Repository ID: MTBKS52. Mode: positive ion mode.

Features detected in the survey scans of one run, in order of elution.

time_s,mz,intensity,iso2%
981,555.518,3.4e1,-
981,575.478,3.2e1,-
981,547.461,2.7e1,-
981,709.594,2.2e1,-
981,494.433,2.0e1,-
981,304.962,1.7e1,-
981,185.121,1.1e1,-
981,555.409,9.8e0,-
981,588.510,5.0e1,-
981,629.530,4.5e1,-
981,656.554,4.5e1,-
981,563.505,3.6e1,-
981,485.328,1.8e1,-
981,105.961,1.6e1,-
982,672.571,4.6e1,-
982,637.585,4.3e1,-
982,675.604,3.2e1,-
982,669.566,2.5e1,-
982,140.995,1.9e1,-
982,505.416,1.6e1,-
982,597.470,1.5e1,-
982,579.524,5.2e1,-
982,621.568,5.2e1,-
982,635.564,4.8e1,-
982,637.594,4.8e1,-
982,614.524,3.6e1,-
982,583.555,3.3e1,-
982,504.407,1.9e1,-
982,482.441,1.9e1,-
982,701.489,1.7e1,-
982,492.404,1.6e1,-
983,649.587,5.7e1,-
983,635.580,4.8e1,-
983,441.278,3.8e1,-
983,184.983,3.4e1,-
983,628.533,3.3e1,-
983,657.560,2.9e1,-
983,573.460,2.7e1,-
983,758.684,2.4e1,-
983,717.606,2.4e1,-
983,711.591,1.7e1,-
983,617.095,1.3e1,-
983,540.512,5.6e1,-
983,548.482,5.2e1,-
983,595.556,4.9e1,-
983,572.480,3.4e1,-
983,601.495,3.3e1,-
983,544.461,2.0e1,-
983,471.301,1.6e1,-
983,170.096,1.2e1,-
983,149.932,9.1e0,-
984,619.545,4.8e1,-
984,603.510,4.5e1,-
984,688.613,4.5e1,-
984,534.459,3.4e1,-
984,338.320,3.2e1,-
984,825.609,1.8e1,-
984,630.559,5.2e1,-
984,704.646,4.0e1,-
984,624.160,2.7e1,-
984,559.454,2.0e1,-
985,639.613,3.3e1,-
985,732.668,2.8e1,-
985,141.001,2.2e1,-
985,625.152,1.9e1,-
985,605.531,5.3e1,-
985,621.550,5.1e1,-
985,609.571,4.9e1,-
985,617.540,4.1e1,-
985,657.545,3.8e1,-
985,627.503,2.6e1,-
985,561.477,2.4e1,-
985,723.574,2.1e1,-
985,826.642,1.5e1,-
985,750.667,1.5e1,-
986,652.608,5.6e1,-
986,623.566,5.5e1,-
986,574.496,4.1e1,-
986,645.562,4.0e1,-
986,659.568,3.9e1,-
986,589.508,3.6e1,-
986,673.576,3.3e1,-
986,716.621,3.3e1,-
986,229.131,3.1e1,-
986,158.964,2.6e1,-
986,709.619,2.4e1,-
986,687.605,2.2e1,-
986,733.586,2.1e1,-
986,102.100,2.0e1,-
986,149.025,1.1e1,-
986,421.314,1.0e1,-
986,638.602,5.8e1,-
986,595.543,4.8e1,-
986,668.578,4.5e1,-
986,512.489,3.9e1,-
986,141.985,1.9e1,-
986,513.481,1.6e1,-
986,492.424,1.5e1,-
986,821.483,1.0e1,-
987,612.137,5.7e1,-
987,660.586,5.5e1,-
987,184.989,2.5e1,-
987,111.524,1.7e1,-
987,638.591,5.7e1,-
987,520.452,2.9e1,-
987,643.535,2.9e1,-
987,573.480,2.5e1,-
987,182.961,1.5e1,-
987,486.470,1.4e1,-
988,633.565,4.3e1,-
988,510.465,3.5e1,-
988,441.284,3.3e1,-
988,546.470,3.0e1,-
988,397.277,2.1e1,-
988,186.151,1.7e1,-
988,383.249,1.4e1,-
988,625.479,1.4e1,-
988,675.592,4.1e1,-
988,561.467,3.5e1,-
988,182.189,2.6e1,-
988,518.426,2.3e1,-
988,667.650,2.1e1,-
988,617.118,1.1e1,-
989,602.525,4.9e1,-
989,692.627,4.9e1,-
989,679.651,4.0e1,-
989,659.580,3.3e1,-
989,736.656,2.8e1,-
989,391.271,1.8e1,-
989,105.960,1.3e1,-
989,750.459,1.2e1,-
989,548.484,4.8e1,-
989,512.478,3.5e1,-
989,682.603,3.1e1,-
990,647.574,5.2e1,-
990,664.611,5.2e1,-
990,588.508,5.0e1,-
990,522.454,4.1e1,-
990,657.554,3.7e1,-
990,629.537,3.5e1,-
990,496.450,2.8e1,-
990,521.441,2.3e1,-
990,726.652,1.9e1,-
990,304.284,9.1e0,-
990,690.621,5.0e1,-
990,591.507,4.8e1,-
990,619.553,4.8e1,-
990,673.581,3.8e1,-
990,570.567,3.0e1,-
990,724.626,2.4e1,-
990,737.644,1.8e1,-
991,524.485,4.1e1,-
991,556.532,3.2e1,-
991,585.474,2.6e1,-
991,717.536,1.3e1,-
991,100.517,1.2e1,-
991,630.548,5.3e1,-
991,273.158,3.7e1,-
991,728.647,2.6e1,-
991,615.516,2.4e1,-
991,508.458,2.2e1,-
991,530.422,1.8e1,-
992,702.632,4.2e1,-
992,158.967,3.6e1,-
992,535.461,2.7e1,-
992,487.336,1.8e1,-
992,469.896,1.4e1,-
992,515.491,7.1e0,-
992,568.545,5.3e1,-
992,659.568,4.3e1,-
992,710.603,3.1e1,-
992,545.444,2.7e1,-
992,170.097,1.5e1,-
992,143.961,1.4e1,-
992,486.476,1.2e1,-
993,607.555,5.3e1,-
993,614.514,5.2e1,-
993,631.548,4.4e1,-
993,619.542,4.1e1,-
993,686.603,3.8e1,-
993,186.146,1.9e1,-
993,399.302,1.3e1,-
993,540.506,5.0e1,-
993,536.475,4.9e1,-
993,539.500,3.5e1,-
993,680.642,3.3e1,-
993,520.445,2.7e1,-
994,146.982,4.2e1,-
994,615.503,3.7e1,-
994,700.605,3.4e1,-
994,518.443,2.0e1,-
994,419.297,2.0e1,-
994,186.139,1.7e1,-
994,826.625,1.7e1,-
994,550.496,5.7e1,-
994,684.578,3.7e1,-
994,561.481,3.0e1,-
995,565.504,5.0e1,-
995,628.528,4.5e1,-
995,539.488,3.2e1,-
